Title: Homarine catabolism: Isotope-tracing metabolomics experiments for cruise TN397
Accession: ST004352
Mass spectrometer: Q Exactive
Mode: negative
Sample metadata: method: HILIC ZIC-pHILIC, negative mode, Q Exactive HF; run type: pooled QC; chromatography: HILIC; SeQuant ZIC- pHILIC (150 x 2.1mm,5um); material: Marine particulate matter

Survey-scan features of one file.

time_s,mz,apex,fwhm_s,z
470,228.0696,7.8e4,9,-
476,87.0440,3.7e5,114,-
476,154.0866,7.0e4,5,-
476,78.8808,6.5e4,4,-
477,196.0627,4.2e4,4,-
478,61.0012,4.1e5,4,-
478,135.0667,3.3e5,4,-
478,84.0192,2.9e5,4,-
478,125.0346,2.5e5,18,-
478,202.0729,2.3e5,4,-
478,179.0568,2.3e5,8,-
478,104.0243,2.1e5,4,-
478,96.0080,1.6e5,4,-
478,109.0508,1.2e5,10,-
478,115.0502,1.0e5,12,-
478,100.0029,8.3e4,9,-
479,61.0359,1.8e5,32,-
479,151.0505,1.2e5,13,-
479,79.0290,8.5e4,29,-
480,102.0549,2.4e5,29,-
480,195.9974,2.3e5,15,-
480,91.0389,8.2e4,25,-
480,88.0393,7.3e4,12,-
482,149.0459,4.5e5,4,-
482,172.0621,4.3e5,4,-
482,119.0241,4.3e5,4,-
482,200.0937,4.3e5,5,-
482,93.0083,4.0e5,19,-
482,144.0558,3.9e5,10,-
482,133.0398,3.7e5,6,-
482,160.0620,3.6e5,9,-
482,108.0192,3.6e5,28,-
482,146.0351,3.3e5,4,-
482,184.0622,3.3e5,5,-
482,202.0730,3.2e5,5,-
482,160.0508,3.2e5,5,-
482,116.0243,3.0e5,7,-
482,187.0619,2.9e5,4,-
482,161.0825,2.8e5,6,-
482,178.0617,2.8e5,10,-
482,216.0888,2.7e5,7,-
482,161.0460,2.7e5,8,-
482,174.0779,2.6e5,4,-
482,198.0781,2.5e5,10,-
482,158.0464,2.5e5,5,-
482,190.0729,2.5e5,8,-
482,135.0554,2.4e5,11,-
482,137.0346,2.4e5,10,-
482,172.9573,2.4e5,5,-
482,173.0462,2.3e5,18,-
482,225.0892,2.3e5,10,-
482,213.0887,2.3e5,4,-
482,117.0195,2.2e5,6,-
482,162.0776,2.2e5,7,-
482,94.0287,2.1e5,6,-
482,139.0504,2.1e5,11,-
482,151.0616,2.0e5,9,-
482,164.0458,2.0e5,3,-
482,191.0932,2.0e5,7,-
482,185.0826,1.9e5,7,-
482,188.0572,1.9e5,6,-
482,149.0825,1.7e5,6,-
482,204.0886,1.7e5,14,-
482,142.0401,1.7e5,5,-
482,123.0189,1.7e5,13,-
482,127.0502,1.6e5,29,-
482,122.0713,1.5e5,9,-
482,166.0616,1.5e5,9,-
482,148.0620,1.5e5,15,-
482,165.0773,1.4e5,10,-
482,191.0568,1.4e5,9,-
482,152.0457,1.4e5,14,-
482,138.0299,1.4e5,12,-
482,176.0823,1.3e5,10,-
482,93.0446,1.3e5,9,-
482,164.0821,1.3e5,8,-
482,210.0783,1.3e5,34,-
482,123.0666,1.2e5,10,-
482,110.0237,1.2e5,18,-
482,146.0462,1.2e5,13,-
482,68.0242,1.0e5,4,-
482,238.9937,9.2e4,13,-
482,96.0444,7.5e4,12,-
483,137.0459,1.4e5,13,-
484,277.9222,2.3e5,13,-
484,84.0272,1.6e5,14,-
484,80.9289,9.5e4,31,-
484,78.9306,8.3e4,31,-
484,228.0697,6.2e4,6,-
485,61.1154,3.1e5,45,-
485,197.9954,2.9e5,16,-
485,275.9242,1.2e5,13,-
485,301.6834,1.1e5,27,-
485,61.0270,1.1e5,26,-
486,76.0028,1.8e5,8,-
486,94.9127,1.3e5,28,-
486,107.0369,1.1e5,39,-
486,101.0345,1.0e5,11,-
488,279.9200,1.2e5,14,-
488,303.6813,1.1e5,51,-
488,292.0050,7.9e4,40,-
488,214.0810,7.6e4,10,-
489,180.8415,3.4e5,45,-
489,184.8223,1.6e5,6,-
489,100.9845,1.2e5,91,-
489,158.8442,1.0e5,16,-
489,267.0738,4.1e5,17,-
489,182.8244,2.6e5,32,-
489,266.0897,1.5e5,15,-
489,173.0925,6.6e4,16,-
490,215.0739,1.6e5,7,-
491,180.8264,1.6e5,29,-
491,78.9048,8.6e4,23,-
491,240.9919,8.1e4,8,-
491,284.2679,6.1e4,13,-
492,178.8434,3.3e5,46,-
492,160.8423,1.4e5,23,-
492,61.0367,1.2e5,10,-
492,256.2362,8.3e4,7,-
492,347.0000,6.4e4,7,-
493,78.8807,1.6e5,20,-
493,80.9535,9.9e4,29,-
493,78.9542,9.3e4,23,-
494,80.8773,1.9e5,14,-
494,140.0457,1.0e5,31,-
494,154.0865,7.3e4,8,-
494,183.9510,6.0e4,10,-
495,226.8972,7.3e4,5,-
496,61.9981,1.9e5,41,-
497,123.0554,4.4e5,46,-
497,301.8887,2.8e5,7,-
497,303.8867,2.2e5,20,-
497,152.9950,1.9e5,11,-
497,104.0243,1.3e5,20,-
497,191.0933,1.1e5,7,-
497,290.0071,9.8e4,37,-
497,158.0715,8.8e4,8,-
497,179.0568,8.1e4,6,-
497,112.0394,7.9e4,5,-
497,112.0506,6.1e4,7,-
497,201.0886,5.9e4,7,-
497,176.0824,5.3e4,7,-
498,135.0302,1.5e5,30,-
498,162.8402,7.1e4,21,-
499,94.0035,9.4e4,20,-
499,158.0465,8.5e4,12,-
499,84.0443,6.5e4,36,-
499,193.0726,5.9e4,8,-
500,61.0271,1.3e5,25,-
501,115.0057,5.9e4,30,-
502,91.0389,6.9e4,36,-
503,96.9106,1.4e5,25,-
503,92.0324,1.0e5,39,-
503,256.2364,8.1e4,18,-
503,87.0188,7.5e4,54,-
504,96.9763,4.5e5,172,-
504,301.6835,9.7e4,19,-
504,332.8597,9.1e4,23,-
505,95.9750,7.3e4,76,-
505,176.9041,1.4e5,5,-
505,255.8816,8.4e4,17,-
505,356.8756,6.4e4,5,-
506,213.0888,6.4e4,15,-
506,126.0300,4.4e4,7,-
507,78.9657,6.1e4,64,-
508,203.0935,6.0e4,6,-
508,80.9292,5.4e4,11,-
508,117.0910,5.1e4,6,-
509,101.0345,8.4e4,21,-
509,330.8618,6.7e4,26,-
509,305.6794,6.5e4,18,-
509,112.0394,5.7e4,7,-
509,80.0242,5.0e4,5,-
510,61.0173,3.5e5,5,-
511,74.9926,1.0e5,57,-
511,174.0666,9.0e4,28,-
511,176.0571,6.6e4,11,-
512,79.9562,6.7e4,6,-
512,256.8791,5.3e4,7,-
513,136.0394,1.3e5,8,-
513,253.8836,8.0e4,5,-
515,96.0444,4.2e4,13,-
515,90.9702,1.7e5,44,-
515,115.0291,7.7e4,27,-
515,61.0043,7.3e4,18,-
515,114.0551,4.1e4,6,-
515,200.0574,4.1e4,8,-
516,138.0187,6.7e4,57,-
517,116.0343,7.9e4,22,-
517,79.0290,7.6e4,20,-
517,95.0603,7.4e4,34,-
517,100.0029,5.9e4,69,-
518,172.9573,1.5e5,19,-
518,228.0698,6.2e4,13,-
520,135.9442,4.0e5,57,-
520,85.0396,7.2e4,18,-
520,135.9700,7.0e4,55,-
520,253.8837,4.5e4,8,-
520,159.0303,4.4e4,16,-
521,61.0360,8.7e4,38,-
